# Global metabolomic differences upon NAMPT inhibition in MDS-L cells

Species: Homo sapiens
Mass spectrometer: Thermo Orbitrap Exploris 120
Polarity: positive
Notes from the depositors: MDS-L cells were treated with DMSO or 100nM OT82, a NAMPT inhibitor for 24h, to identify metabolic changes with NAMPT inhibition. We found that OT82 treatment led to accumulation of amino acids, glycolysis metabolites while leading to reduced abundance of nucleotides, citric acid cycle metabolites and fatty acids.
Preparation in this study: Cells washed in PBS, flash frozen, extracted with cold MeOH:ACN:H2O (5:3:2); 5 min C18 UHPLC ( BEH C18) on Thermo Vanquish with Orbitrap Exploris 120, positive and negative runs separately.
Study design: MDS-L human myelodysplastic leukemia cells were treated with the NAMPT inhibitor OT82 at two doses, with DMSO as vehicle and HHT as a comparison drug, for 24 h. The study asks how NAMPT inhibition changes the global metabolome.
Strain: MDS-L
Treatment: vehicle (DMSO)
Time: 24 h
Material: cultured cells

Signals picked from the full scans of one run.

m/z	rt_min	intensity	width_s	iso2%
106.086	1.43	6.0e4	57	-
167.055	1.43	3.6e4	50	-
111.044	1.44	3.3e4	9	-
145.954	1.44	3.1e4	30	-
125.986	1.44	2.2e5	53	-
101.012	1.44	6.6e4	5	-
129.055	1.44	6.3e4	29	-
183.988	1.44	3.9e4	2	-
69.994	1.44	2.8e4	31	-
119.029	1.46	2.9e4	9	-
176.013	1.46	9.0e4	48	-
299.062	1.46	5.2e4	32	-
85.029	1.46	4.2e4	31	-
133.068	1.46	2.9e4	37	-
173.081	1.46	2.8e4	7	-
167.013	1.47	9.9e4	59	-
183.988	1.47	3.6e4	6	-
101.509	1.47	1.6e5	56	-
269.138	1.47	1.0e5	66	-
143.997	1.47	1.0e5	58	-
177.958	1.47	2.7e4	9	-
99.531	1.48	3.1e5	51	-
178.086	1.48	4.6e4	56	-
87.044	1.48	4.3e4	39	-
156.066	1.48	3.4e4	59	-
131.904	1.48	1.3e5	57	-
90.009	1.49	1.4e5	20	-
101.012	1.50	7.5e4	4	-
122.068	1.50	5.4e4	15	-
112.520	1.50	4.6e4	3	-
128.042	1.50	3.7e4	28	-
79.997	1.50	2.8e4	9	-
114.027	1.50	2.8e4	23	-
186.981	1.51	1.5e5	55	-
110.522	1.51	8.5e4	3	-
111.044	1.51	3.2e4	3	-
120.027	1.51	3.5e4	11	-
224.992	1.52	2.6e4	28	-
361.222	1.52	2.0e5	67	-
112.520	1.52	5.4e4	2	-
110.522	1.52	8.5e4	5	-
97.534	1.52	3.0e4	13	-
93.034	1.52	2.9e4	5	-
162.998	1.53	8.2e4	31	-
223.064	1.54	1.1e5	51	-
111.044	1.55	3.3e4	14	-
606.920	1.56	5.4e4	53	-
83.039	1.56	4.3e4	12	-
256.264	1.56	2.7e4	55	-
112.520	1.57	4.7e4	2	-
283.263	1.58	5.9e4	59	-
115.039	1.58	1.0e5	61	-
112.520	1.59	5.6e4	3	-
183.988	1.59	3.2e4	4	-
445.120	1.59	5.8e4	63	-
160.097	1.61	3.5e4	18	-
115.050	1.61	3.0e4	53	-
344.215	1.61	8.3e4	65	-
405.239	1.61	1.2e5	65	-
129.066	1.62	3.2e4	53	-
183.988	1.62	3.8e4	4	-
129.055	1.63	6.6e4	6	-
110.522	1.64	8.1e4	4	-
112.520	1.65	5.2e4	6	-
103.039	1.65	1.6e5	53	-
362.226	1.65	4.6e4	60	-
117.055	1.67	9.2e4	53	-
139.050	1.67	2.8e4	6	-
129.055	1.67	5.9e4	8	-
155.107	1.67	3.1e4	23	-
266.884	1.68	2.5e5	2	-
291.378	1.68	1.1e5	1	-
259.402	1.68	1.1e5	2	-
148.958	1.68	1.0e5	2	-
465.806	1.68	6.0e4	2	-
133.905	1.68	5.7e4	56	-
189.008	1.68	5.6e4	2	-
254.378	1.68	5.1e4	1	-
449.791	1.68	4.3e4	2	-
181.951	1.68	3.9e4	2	-
168.472	1.68	3.0e4	3	-
183.988	1.68	3.0e4	2	-
259.894	1.68	2.9e4	5	-
156.966	1.69	4.2e5	2	-
275.889	1.69	4.1e5	2	-
200.972	1.69	3.9e5	40	7
292.376	1.69	3.5e5	2	-
485.812	1.69	3.2e5	2	-
467.801	1.69	3.2e5	2	-
204.967	1.69	3.0e5	2	-
175.942	1.69	2.1e5	2	-
137.988	1.69	1.9e5	6	-
255.376	1.69	1.8e5	1	-
184.961	1.69	1.5e5	2	-
317.900	1.69	1.4e5	1	-
159.962	1.69	1.4e5	2	-
238.431	1.69	1.3e5	1	-
273.891	1.69	1.2e5	2	-
227.983	1.69	1.1e5	6	-
508.828	1.69	9.9e4	2	-
